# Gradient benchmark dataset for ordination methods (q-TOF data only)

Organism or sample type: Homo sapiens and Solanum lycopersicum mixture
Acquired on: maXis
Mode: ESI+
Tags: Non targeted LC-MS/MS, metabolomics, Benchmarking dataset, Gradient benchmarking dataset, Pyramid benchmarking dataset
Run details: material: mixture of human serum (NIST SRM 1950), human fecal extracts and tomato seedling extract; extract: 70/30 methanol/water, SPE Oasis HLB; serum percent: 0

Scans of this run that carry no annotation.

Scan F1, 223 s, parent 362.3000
91.0524 = 53
92.0547 = 13
119.0839 = 6
141.0994 = 6
143.0849 = 7
147.1145 = 8
180.1027 = 8
236.1573 = 7
237.0570 = 9
242.1250 = 8
249.0700 = 6
270.2423 = 100
271.2437 = 20
272.2511 = 6
291.2835 = 8
299.1311 = 6
337.2065 = 13
339.2148 = 7

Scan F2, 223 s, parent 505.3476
123.1134 = 3
126.0935 = 2
161.1278 = 3
165.0875 = 2
173.1309 = 3
179.0517 = 2
199.1464 = 3
239.1570 = 2
241.1680 = 8
255.1846 = 100
256.1922 = 88
257.1974 = 10
379.2568 = 3
380.2706 = 8
381.2733 = 15
382.2801 = 7
503.3304 = 7
505.3485 = 14

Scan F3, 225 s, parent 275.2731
88.0708 = 10
102.0910 = 32
106.0839 = 41
115.0537 = 7
117.0641 = 5
134.0981 = 9
137.0584 = 14
145.0630 = 6
145.1002 = 7
177.0877 = 6
180.1001 = 7
212.2389 = 7
213.2337 = 5
230.2470 = 22
242.1364 = 5
256.2630 = 100
257.2668 = 14
275.2752 = 55

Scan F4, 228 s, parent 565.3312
122.0942 = 20
148.0752 = 12
149.0820 = 13
150.0896 = 26
161.1311 = 8
180.1008 = 83
181.1028 = 10
245.1600 = 15
261.1597 = 19
273.1588 = 16
275.1737 = 19
291.1703 = 100
292.1721 = 16
297.1559 = 11
362.2250 = 15
420.2359 = 8
421.2338 = 10
440.2680 = 8

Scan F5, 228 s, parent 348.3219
91.0535 = 30
103.0515 = 7
117.0692 = 7
119.0844 = 43
120.0879 = 9
123.0433 = 7
149.0688 = 15
175.0936 = 6
187.0828 = 8
211.0908 = 6
221.0900 = 5
228.2329 = 16
247.9373 = 5
256.2618 = 100
257.2635 = 15
285.2036 = 6
287.2151 = 10
348.3257 = 77

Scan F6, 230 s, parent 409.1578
119.0833 = 1
121.0995 = 1
147.1164 = 2
149.0183 = 1
149.1290 = 1
161.1343 = 1
199.1528 = 1
250.1186 = 1
263.0923 = 1
278.2078 = 1
289.1059 = 2
321.2083 = 1
339.2198 = 1
340.2042 = 1
355.2629 = 1
407.2441 = 1
407.3360 = 1
409.1616 = 100

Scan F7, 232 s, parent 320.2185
91.0563 = 5
106.0631 = 5
121.0869 = 17
123.0408 = 8
136.1145 = 6
138.0867 = 11
171.0348 = 5
180.0736 = 6
180.1014 = 100
181.1066 = 6
206.0491 = 23
224.0589 = 24
225.0621 = 4
240.0541 = 8
242.0682 = 78
243.0670 = 7
258.0624 = 5
272.0157 = 6

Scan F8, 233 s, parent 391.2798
105.0686 = 11
107.0852 = 16
119.0836 = 15
133.0994 = 14
145.1010 = 19
147.1156 = 27
159.1160 = 17
161.1315 = 18
199.1471 = 17
201.1632 = 22
213.1638 = 17
215.1784 = 100
216.1817 = 14
261.1847 = 14
309.2571 = 26
327.2668 = 49
337.2538 = 17
355.2635 = 26

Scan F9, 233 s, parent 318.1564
93.0692 = 9
120.0811 = 8
138.0905 = 9
145.1035 = 6
147.1159 = 6
159.1162 = 9
162.0856 = 8
163.0707 = 6
177.1194 = 7
180.1012 = 100
181.0976 = 7
201.9996 = 5
206.0449 = 13
224.0576 = 18
240.0527 = 7
242.0717 = 40
243.0753 = 13
247.1311 = 5

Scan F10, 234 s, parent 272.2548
86.0557 = 3
91.0537 = 5
100.0749 = 6
104.0698 = 20
105.0720 = 3
106.0858 = 5
109.1024 = 3
110.0688 = 5
135.0426 = 11
166.0956 = 3
170.9853 = 4
174.0835 = 3
185.1343 = 4
201.0550 = 3
245.1622 = 4
254.2453 = 11
256.2435 = 3
272.2564 = 100

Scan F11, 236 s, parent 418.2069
107.0830 = 19
121.1005 = 17
130.0635 = 100
131.0834 = 14
145.0998 = 15
147.1121 = 14
149.1319 = 25
161.1311 = 26
201.1615 = 25
213.1616 = 15
215.1796 = 28
229.1344 = 26
255.2148 = 20
257.2308 = 20
271.2060 = 14
289.1524 = 65
290.1675 = 19
301.1550 = 38

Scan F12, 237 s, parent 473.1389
107.0839 = 10
121.1011 = 6
145.0999 = 11
147.1168 = 7
173.1275 = 6
175.1475 = 7
187.1467 = 15
189.1638 = 12
191.1822 = 6
201.1613 = 18
203.1787 = 10
205.1595 = 22
215.1767 = 7
219.1721 = 7
231.1776 = 6
361.1373 = 7
407.3273 = 7
473.1434 = 100

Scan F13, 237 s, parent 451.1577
86.0590 = 64
176.0335 = 63
190.0845 = 22
208.0599 = 58
209.0799 = 24
216.0547 = 18
232.0590 = 19
243.0419 = 25
244.0534 = 21
260.0479 = 69
270.0298 = 26
288.0428 = 100
290.0385 = 53
316.0720 = 40
334.0844 = 92
336.0839 = 23
419.1361 = 55
421.1327 = 17

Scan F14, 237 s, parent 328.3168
112.0734 = 20
115.0528 = 12
123.0428 = 100
145.0606 = 18
149.0576 = 17
157.0614 = 24
159.1141 = 13
163.0385 = 18
175.0412 = 24
183.0781 = 13
185.0586 = 42
186.2200 = 24
188.1619 = 23
195.1202 = 13
203.1054 = 14
217.1214 = 12
245.1225 = 13
328.3204 = 84

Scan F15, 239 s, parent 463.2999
149.0964 = 15
161.1352 = 19
201.0821 = 19
254.1080 = 31
256.1223 = 40
257.1324 = 37
258.1382 = 31
268.1228 = 16
269.1301 = 15
270.1393 = 100
271.1462 = 25
272.1523 = 15
282.1403 = 61
296.1561 = 36
297.1639 = 34
313.2120 = 16
332.2602 = 33
386.1823 = 32

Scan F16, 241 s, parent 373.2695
105.0664 = 40
107.0841 = 76
109.0991 = 38
121.1006 = 38
133.1005 = 64
135.1156 = 86
145.0991 = 50
147.1148 = 100
149.1322 = 44
159.1156 = 31
161.1322 = 69
175.1479 = 36
187.1464 = 45
201.1635 = 62
213.1663 = 34
215.1800 = 53
261.1842 = 40
357.2786 = 29

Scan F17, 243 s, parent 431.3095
107.0834 = 12
121.1002 = 7
123.0796 = 6
133.0640 = 100
134.0667 = 14
135.1187 = 7
143.0816 = 10
161.1331 = 9
171.1177 = 8
173.1291 = 8
253.1960 = 28
254.2010 = 7
255.2076 = 13
271.2035 = 50
281.2269 = 9
289.2188 = 17
290.2173 = 7
395.2909 = 10

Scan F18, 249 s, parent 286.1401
115.0528 = 25
116.0560 = 2
135.0429 = 27
136.0463 = 2
143.0479 = 25
144.0519 = 3
151.0985 = 3
159.0435 = 7
171.0435 = 24
172.0470 = 3
173.0592 = 8
201.0538 = 100
202.0574 = 13
286.1436 = 7

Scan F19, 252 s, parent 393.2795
95.0478 = 3
109.0972 = 3
119.0844 = 5
125.0718 = 3
149.0231 = 4
159.1129 = 4
165.0521 = 4
197.1203 = 3
209.1290 = 10
215.1795 = 3
275.1791 = 4
292.2008 = 15
293.1856 = 12
302.1888 = 18
303.1908 = 4
376.1850 = 3
376.2593 = 100
377.2594 = 25

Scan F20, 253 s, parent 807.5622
163.0760 = 3
180.1044 = 2
367.2172 = 2
411.2482 = 12
412.2544 = 10
413.2586 = 7
414.2700 = 3
415.2178 = 4
415.2809 = 100
416.2839 = 26
417.2823 = 5
419.1849 = 3
523.3407 = 2

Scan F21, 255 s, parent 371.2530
107.0831 = 11
117.0309 = 23
135.1129 = 9
137.0577 = 10
145.0276 = 100
146.0307 = 16
151.0722 = 10
156.0887 = 8
161.0588 = 20
177.0525 = 93
178.0585 = 15
215.1777 = 18
221.0568 = 11
225.0894 = 15
253.0845 = 15
311.9489 = 7
325.2545 = 9
353.9559 = 11

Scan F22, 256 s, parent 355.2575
107.0826 = 28
121.0980 = 14
133.0986 = 24
145.0997 = 100
147.1160 = 38
149.1297 = 55
157.1005 = 18
159.1134 = 25
171.1144 = 12
185.1290 = 20
199.1466 = 53
201.1634 = 18
213.1630 = 35
215.1789 = 18
227.1761 = 24
245.1561 = 22
309.2570 = 99
310.2613 = 29

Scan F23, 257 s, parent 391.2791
133.0998 = 11
145.1001 = 66
147.1159 = 18
149.1314 = 21
159.1159 = 16
161.1318 = 11
185.1314 = 11
199.1471 = 31
201.1630 = 26
213.1631 = 25
215.1785 = 24
227.1796 = 15
245.1530 = 11
309.2569 = 100
310.2608 = 21
319.2411 = 11
337.2521 = 21
355.2622 = 46

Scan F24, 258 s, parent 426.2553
89.0581 = 4
95.0851 = 9
105.0684 = 7
109.1007 = 7
111.1174 = 5
121.1020 = 6
123.1156 = 4
149.0918 = 6
159.0761 = 4
163.1486 = 4
173.1283 = 4
175.1091 = 4
189.1236 = 4
211.2052 = 14
229.2115 = 10
254.2503 = 8
285.2416 = 100
286.2447 = 20

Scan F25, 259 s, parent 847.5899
137.0548 = 4
155.0534 = 3
233.1401 = 2
265.1240 = 3
285.2455 = 5
355.2564 = 4
373.2722 = 3
413.2650 = 100
414.2702 = 20
415.1984 = 3
415.2378 = 3
415.2720 = 5
431.2694 = 3
453.1853 = 3
457.2575 = 3
457.3242 = 30
458.3313 = 6
459.3392 = 5

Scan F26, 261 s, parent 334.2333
86.0959 = 11
105.0300 = 1
107.0450 = 1
112.0743 = 9
123.0423 = 34
124.0441 = 2
137.0419 = 1
140.1068 = 2
142.1209 = 2
149.0565 = 3
151.0743 = 1
154.1225 = 2
163.0741 = 2
182.1570 = 1
224.2005 = 6
249.1457 = 1
331.2144 = 2
334.2373 = 100

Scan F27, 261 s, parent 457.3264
111.0747 = 6
133.1003 = 8
135.1140 = 8
137.0946 = 6
147.1152 = 13
149.1261 = 6
161.1320 = 8
165.0922 = 43
166.0921 = 8
168.0977 = 7
173.1335 = 6
205.1206 = 7
285.2473 = 8
339.2236 = 6
413.2665 = 12
414.2624 = 7
455.3056 = 28
457.3274 = 100

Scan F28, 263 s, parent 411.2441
109.0997 = 41
121.1027 = 26
123.0420 = 26
136.0748 = 29
149.0949 = 25
167.0937 = 100
175.1152 = 35
185.1362 = 29
189.1287 = 23
195.1284 = 23
197.1316 = 37
211.1451 = 28
215.1777 = 30
225.1687 = 25
318.2841 = 47
319.2847 = 26
350.3057 = 29
395.2969 = 48

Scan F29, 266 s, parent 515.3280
119.0836 = 8
123.0411 = 10
149.1321 = 6
165.0935 = 7
168.1090 = 8
189.9591 = 6
191.1045 = 6
193.0381 = 6
249.2028 = 6
255.2054 = 9
273.2235 = 6
283.1506 = 7
347.2577 = 6
497.3291 = 31
498.3305 = 8
512.3429 = 11
513.3461 = 13
515.3333 = 100

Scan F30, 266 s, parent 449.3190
107.0833 = 25
121.1002 = 19
135.1164 = 27
145.1002 = 22
157.1004 = 20
159.1178 = 31
163.1466 = 20
189.1638 = 79
201.1640 = 25
251.1787 = 19
281.2250 = 42
287.1971 = 45
299.2358 = 58
305.2109 = 100
306.2137 = 19
317.2433 = 54
318.2508 = 18
413.3051 = 21

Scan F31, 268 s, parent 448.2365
95.0855 = 5
109.1012 = 6
120.9651 = 13
145.1002 = 6
149.0927 = 6
175.1119 = 6
176.9915 = 7
189.1609 = 7
190.9657 = 8
195.0033 = 18
228.9794 = 9
285.2415 = 52
286.2442 = 16
287.1963 = 7
387.1888 = 16
405.2018 = 100
406.2032 = 14
448.2393 = 8

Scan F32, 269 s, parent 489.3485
119.0861 = 12
121.1006 = 16
133.1004 = 17
135.1195 = 20
145.0967 = 31
147.1148 = 50
149.0954 = 28
161.1316 = 13
163.1143 = 14
177.1624 = 24
187.1480 = 62
189.1600 = 29
196.0605 = 35
201.1625 = 100
205.1594 = 76
206.1602 = 19
425.3462 = 15
472.2958 = 12

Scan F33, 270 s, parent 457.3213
107.0851 = 25
119.0846 = 27
121.0997 = 11
145.0992 = 18
147.1168 = 19
149.1301 = 13
159.1156 = 14
161.1329 = 19
165.0925 = 17
173.1292 = 13
177.1648 = 22
187.1476 = 49
189.1619 = 33
190.1663 = 12
201.1623 = 50
206.1623 = 12
229.1936 = 13
457.3268 = 100

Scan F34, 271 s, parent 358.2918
85.0275 = 12
109.1041 = 6
133.0951 = 6
137.0556 = 5
137.0910 = 5
144.0964 = 7
161.1326 = 5
171.0612 = 5
186.2227 = 17
187.0695 = 4
197.1881 = 5
215.1787 = 5
216.1970 = 18
217.2037 = 7
299.2260 = 5
341.2774 = 7
356.3507 = 100
358.2928 = 7

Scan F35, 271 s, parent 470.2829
104.1010 = 7
133.0995 = 9
149.0932 = 9
149.1337 = 7
155.0074 = 9
161.1301 = 7
173.1346 = 8
177.1632 = 9
184.0718 = 100
185.0804 = 6
187.1478 = 13
189.1627 = 9
196.0605 = 8
201.1619 = 7
202.1664 = 6
203.1816 = 9
285.2369 = 7
308.2554 = 10

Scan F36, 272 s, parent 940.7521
129.0998 = 24
155.0796 = 6
187.1056 = 100
188.1116 = 22
209.0889 = 14
219.1173 = 6
254.1482 = 6
298.1432 = 9
329.1429 = 9
437.1898 = 11
462.2020 = 6
481.2712 = 10
495.3124 = 6
499.2901 = 9
526.2812 = 6
600.3077 = 5
637.3065 = 6
784.4582 = 6

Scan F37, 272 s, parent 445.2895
121.0629 = 25
165.1274 = 40
173.0950 = 39
181.1211 = 27
183.1178 = 23
185.1326 = 34
227.1433 = 34
245.1508 = 32
265.1591 = 32
283.1684 = 29
301.1781 = 36
331.2265 = 42
391.2617 = 25
409.2715 = 59
410.2741 = 34
427.2839 = 100
428.2896 = 31
445.2950 = 34

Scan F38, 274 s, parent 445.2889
121.0635 = 18
165.1272 = 27
173.0951 = 37
181.1214 = 22
183.1169 = 19
185.1310 = 19
227.1425 = 33
245.1527 = 21
265.1570 = 30
283.1690 = 22
301.1795 = 26
311.1988 = 24
331.2256 = 31
391.2622 = 24
409.2719 = 58
427.2837 = 100
428.2879 = 29
445.2936 = 20

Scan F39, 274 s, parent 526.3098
145.1000 = 39
147.1160 = 7
149.1318 = 17
159.1173 = 7
161.1313 = 8
187.1494 = 7
199.1460 = 12
201.1622 = 12
213.1631 = 11
215.1788 = 7
227.1764 = 10
245.1542 = 11
309.2578 = 100
310.2598 = 24
319.2403 = 8
337.2505 = 22
355.2621 = 41
356.2669 = 12

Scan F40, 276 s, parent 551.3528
124.0748 = 6
134.0891 = 2
136.1105 = 54
137.1143 = 6
180.1009 = 100
181.1036 = 11
259.1806 = 31
260.1820 = 7
299.1716 = 2
300.1817 = 2
301.1882 = 7
305.1834 = 2
426.2724 = 9
427.2764 = 3

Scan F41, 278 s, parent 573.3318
146.0562 = 18
148.0729 = 26
149.0786 = 9
190.0965 = 7
202.0817 = 100
203.0835 = 13
269.1577 = 6
281.1573 = 22
315.1656 = 88
316.1683 = 23
327.1677 = 34
328.1709 = 6
339.2108 = 7
448.2558 = 6
514.3904 = 9
533.2827 = 7
551.2917 = 16
554.6440 = 6

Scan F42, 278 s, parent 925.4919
129.0991 = 7
155.0674 = 9
171.1117 = 6
181.1019 = 7
187.1073 = 100
214.1125 = 7
243.1346 = 8
298.1369 = 12
300.1431 = 8
448.2426 = 7
452.2852 = 6
473.3243 = 6
499.3008 = 10
500.2871 = 6
514.2903 = 6
612.3738 = 9
921.9998 = 25
923.0097 = 14

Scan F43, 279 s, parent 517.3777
104.1057 = 2
109.0996 = 2
121.0659 = 2
132.0799 = 2
141.0662 = 3
184.0723 = 8
185.0816 = 2
245.1246 = 2
258.1093 = 2
264.2696 = 2
449.2548 = 2
487.3749 = 19
488.3828 = 9
489.3797 = 1
499.3644 = 2
500.3443 = 2
515.3735 = 10
517.3845 = 100

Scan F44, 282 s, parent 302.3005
88.0731 = 26
89.0733 = 19
105.0727 = 29
106.0842 = 72
119.0838 = 25
145.1022 = 22
191.1414 = 19
209.0996 = 19
284.2958 = 100

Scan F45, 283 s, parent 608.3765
100.0877 = 6
157.0945 = 7
171.1210 = 27
182.0934 = 14
183.0934 = 5
199.1160 = 21
200.1173 = 5
217.1294 = 7
242.1635 = 6
263.1289 = 5
273.1437 = 37
286.1499 = 100
287.1492 = 16
301.1534 = 12
302.1494 = 5
335.1239 = 48
336.1256 = 7
606.4565 = 7

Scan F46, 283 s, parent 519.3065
105.0695 = 7
119.0838 = 5
141.0651 = 40
142.0678 = 9
184.0132 = 8
184.0730 = 32
202.0162 = 21
203.0171 = 6
209.1307 = 4
252.2657 = 29
253.2736 = 7
264.2679 = 100
265.2724 = 17
282.2767 = 19
332.2699 = 5
417.3146 = 13
516.3749 = 7
517.3851 = 48

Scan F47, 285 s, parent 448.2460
91.0524 = 12
93.0690 = 11
105.0662 = 8
114.0532 = 8
116.0684 = 9
119.0828 = 7
131.0836 = 15
132.0098 = 100
133.1001 = 7
145.0995 = 10
146.0259 = 8
159.1152 = 8
192.0323 = 16
342.2242 = 11
388.2297 = 23
389.2348 = 7
402.2450 = 23
448.2480 = 36

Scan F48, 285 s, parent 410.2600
99.0456 = 5
135.0821 = 9
155.0121 = 7
175.1130 = 8
179.0599 = 5
185.0110 = 6
203.1744 = 5
205.1553 = 6
238.2181 = 5
238.2521 = 100
239.2540 = 23
256.2609 = 25
276.2386 = 5
312.1947 = 5
336.2319 = 12
339.2162 = 6
354.7139 = 5
410.2604 = 13

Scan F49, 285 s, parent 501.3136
119.0805 = 4
168.9788 = 5
178.0015 = 4
187.0340 = 5
187.1414 = 4
191.1001 = 4
203.1761 = 4
213.1606 = 5
255.0819 = 4
324.1729 = 5
337.2784 = 9
351.2506 = 16
383.0766 = 4
499.2997 = 7
499.3693 = 8
501.3185 = 100

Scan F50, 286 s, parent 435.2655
133.0978 = 9
135.1143 = 8
147.1112 = 5
159.1161 = 7
161.1318 = 6
173.1331 = 10
213.1626 = 6
215.1782 = 13
228.9824 = 5
295.1533 = 11
333.2371 = 14
357.2382 = 13
357.2816 = 8
358.2845 = 8
375.2420 = 9
383.3285 = 6
431.2409 = 13
435.2702 = 100

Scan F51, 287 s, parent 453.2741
135.1145 = 9
137.0573 = 5
149.1333 = 12
155.0098 = 6
161.1316 = 8
173.1300 = 6
177.0920 = 21
191.1042 = 6
201.1640 = 6
221.1537 = 5
237.2158 = 6
280.2635 = 19
281.2663 = 11
311.2566 = 100
312.2633 = 29
357.2758 = 18
358.2824 = 9
415.2798 = 23

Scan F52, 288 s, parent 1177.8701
339.2678 = 6
357.2779 = 100
358.2813 = 24
359.2842 = 3
375.2882 = 17
376.2921 = 4
767.5782 = 2
785.5903 = 11
786.5937 = 5

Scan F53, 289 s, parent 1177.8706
339.2676 = 6
357.2779 = 100
358.2812 = 24
359.2847 = 3
375.2885 = 16
376.2924 = 4
785.5916 = 9
786.5947 = 5

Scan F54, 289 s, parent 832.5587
155.0089 = 3
216.0628 = 5
268.2631 = 6
299.2571 = 100
300.2606 = 19
357.2786 = 3
379.2233 = 9
422.2658 = 21
423.2697 = 4
440.2761 = 60
441.2795 = 13
442.2829 = 3

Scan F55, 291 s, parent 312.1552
103.0529 = 7
112.0739 = 4
115.0537 = 4
131.0478 = 15
138.0903 = 4
141.0686 = 83
142.0728 = 9
159.0425 = 3
161.0576 = 4
169.0639 = 100
170.0670 = 12
197.0584 = 32
198.0621 = 5
199.0744 = 25
200.0745 = 2
227.0695 = 39
228.0706 = 5

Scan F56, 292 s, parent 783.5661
195.1394 = 3
213.1615 = 3
215.1760 = 3
221.1544 = 4
247.1686 = 4
261.1820 = 3
319.2408 = 5
337.2516 = 26
338.2581 = 8
339.2661 = 8
355.2617 = 77
356.2654 = 22
357.2774 = 100
358.2808 = 24
373.2729 = 40
374.2774 = 10
375.2870 = 3
390.3208 = 3

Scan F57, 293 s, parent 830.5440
155.0086 = 8
216.0629 = 5
229.0441 = 3
268.2621 = 6
299.2574 = 100
300.2601 = 18
379.2193 = 7
422.2649 = 20
423.2753 = 3
440.2759 = 53
441.2775 = 10

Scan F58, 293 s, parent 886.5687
155.0094 = 5
198.0540 = 5
216.0623 = 3
229.0463 = 4
268.2614 = 7
269.2690 = 3
299.2567 = 100
300.2600 = 22
379.2312 = 10
380.2191 = 4
422.2662 = 22
423.2686 = 5
440.2738 = 49
441.2815 = 15
447.2439 = 3
493.2439 = 6
494.2016 = 7
496.1882 = 4

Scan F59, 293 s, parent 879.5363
129.0984 = 4
155.0100 = 9
229.0412 = 4
268.2628 = 9
299.2575 = 100
300.2610 = 14
301.2607 = 4
379.2183 = 8
422.2664 = 12
423.2688 = 4
435.2663 = 5
440.2783 = 48
441.2797 = 15
447.3067 = 4
484.2444 = 5
487.3374 = 16
488.3230 = 4
501.3540 = 3

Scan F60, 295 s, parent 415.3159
107.0847 = 26
109.0984 = 15
119.0845 = 14
133.0996 = 21
145.0994 = 35
147.1160 = 18
157.0985 = 17
159.1161 = 25
161.1315 = 24
199.1458 = 24
213.1628 = 33
215.1794 = 39
255.2144 = 23
256.2167 = 14
397.3108 = 100
398.3191 = 20
413.2630 = 20
415.3210 = 29

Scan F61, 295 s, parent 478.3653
93.0673 = 9
104.1059 = 100
105.0710 = 5
105.1052 = 5
121.1033 = 8
132.1014 = 45
135.1153 = 6
137.0972 = 8
149.0930 = 13
165.0897 = 45
179.0787 = 8
189.1287 = 8
202.1068 = 5
203.1024 = 6
205.1228 = 20
227.1776 = 7
331.2299 = 5
431.2424 = 7

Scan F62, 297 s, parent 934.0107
129.1005 = 15
171.1106 = 15
183.1492 = 11
187.1068 = 78
209.0922 = 12
211.1438 = 13
260.1574 = 11
274.0831 = 20
343.1439 = 16
371.1382 = 92
372.1416 = 13
456.2255 = 35
484.2220 = 100
485.2268 = 24
499.2855 = 12
597.3072 = 55
598.3127 = 19
737.3660 = 16

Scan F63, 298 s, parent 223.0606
91.0546 = 15
119.0807 = 15
132.9556 = 16
143.9692 = 15
169.0365 = 44
174.9822 = 20
190.9996 = 100
192.0021 = 25
207.0311 = 38
209.0126 = 32
210.0056 = 23

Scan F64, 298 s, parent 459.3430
107.0826 = 14
149.0952 = 17
161.1294 = 14
165.0917 = 15
177.1613 = 84
187.1510 = 18
189.1642 = 19
190.9624 = 17
195.0016 = 28
201.1647 = 14
205.1571 = 25
219.1734 = 23
299.2567 = 57
308.9451 = 26
401.2034 = 17
419.2150 = 100
435.1862 = 26
453.1873 = 14

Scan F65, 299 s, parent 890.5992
155.0077 = 3
216.0607 = 7
268.2642 = 9
299.2556 = 100
300.2579 = 23
301.2743 = 2
379.2239 = 8
380.2275 = 3
422.2663 = 26
423.2721 = 3
440.1978 = 3
440.2742 = 87
441.2780 = 20
442.2887 = 2
462.2573 = 4

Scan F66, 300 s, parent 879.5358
155.0098 = 3
198.0509 = 3
216.0629 = 5
268.2643 = 8
299.2572 = 100
300.2599 = 19
301.2622 = 3
379.2247 = 11
380.2241 = 2
422.2644 = 25
423.2711 = 4
440.2753 = 57
441.2788 = 15
442.2808 = 2

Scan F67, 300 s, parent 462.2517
120.9629 = 7
151.0744 = 8
165.0892 = 14
177.1651 = 6
191.1067 = 12
195.0025 = 28
228.9803 = 6
299.2565 = 81
300.2560 = 14
308.9460 = 12
339.2484 = 12
401.2024 = 18
419.2166 = 100
420.2195 = 26
435.1865 = 9
453.1891 = 6
460.3477 = 6
462.2574 = 6

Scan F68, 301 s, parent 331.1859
149.0586 = 8
169.0999 = 8
173.0587 = 22
183.0797 = 10
191.1055 = 27
197.0953 = 27
203.1057 = 10
205.1214 = 10
215.1059 = 100
216.1090 = 16
217.1215 = 10
225.1263 = 34
229.1219 = 17
242.1288 = 8
243.1363 = 24
267.1739 = 34
285.1836 = 48
286.1869 = 9

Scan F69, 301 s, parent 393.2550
156.0742 = 3
173.0576 = 3
187.0784 = 3
215.1038 = 9
225.1263 = 4
265.0417 = 3
267.1720 = 12
285.1841 = 8
286.1856 = 6
287.1224 = 3
307.1649 = 51
308.1636 = 11
309.1760 = 3
353.1720 = 100
354.1752 = 18
371.1819 = 14
372.1896 = 3
393.2577 = 19

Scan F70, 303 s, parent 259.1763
122.0964 = 28
134.0962 = 33
138.0882 = 12
187.1216 = 11
188.1076 = 24
198.0919 = 19
200.0926 = 17
202.1176 = 10
213.1121 = 13
215.1169 = 100
216.1219 = 25
229.1306 = 45
230.1397 = 58
231.1414 = 11
242.1563 = 15
243.1474 = 24
244.1561 = 12
259.1777 = 26

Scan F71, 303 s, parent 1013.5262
104.1035 = 5
125.0619 = 6
155.0650 = 16
184.0705 = 11
233.1744 = 5
299.2585 = 15
300.2524 = 5
313.2708 = 10
314.2755 = 9
353.1717 = 100
354.1746 = 21
355.1831 = 5
371.1864 = 10
440.2873 = 11
484.2489 = 5
551.3245 = 5
797.1107 = 4
1011.3750 = 5

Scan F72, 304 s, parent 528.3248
121.1002 = 13
133.0993 = 12
135.1157 = 17
147.1156 = 13
149.1306 = 13
161.1320 = 14
201.1630 = 22
211.1467 = 17
215.1788 = 25
218.0797 = 12
229.1581 = 22
236.0907 = 45
297.2558 = 12
321.2560 = 27
339.2677 = 56
340.2723 = 13
492.3112 = 100
493.3119 = 36

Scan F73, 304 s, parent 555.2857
98.9844 = 25
109.0301 = 7
123.1159 = 6
135.1151 = 6
145.1007 = 7
155.0103 = 100
156.0188 = 6
163.1467 = 5
175.1456 = 6
187.1440 = 7
193.1129 = 6
239.2372 = 7
256.1162 = 5
313.2734 = 34
317.0665 = 12
507.2919 = 8
552.3254 = 17
553.3287 = 7

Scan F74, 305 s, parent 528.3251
135.1146 = 14
147.1160 = 15
154.0487 = 12
159.1157 = 11
161.1317 = 14
187.1476 = 12
201.1624 = 18
211.1480 = 13
215.1789 = 32
218.0804 = 12
229.1587 = 22
229.1938 = 11
236.0911 = 46
321.2562 = 31
339.2671 = 56
340.2721 = 15
492.3094 = 100
493.3126 = 35
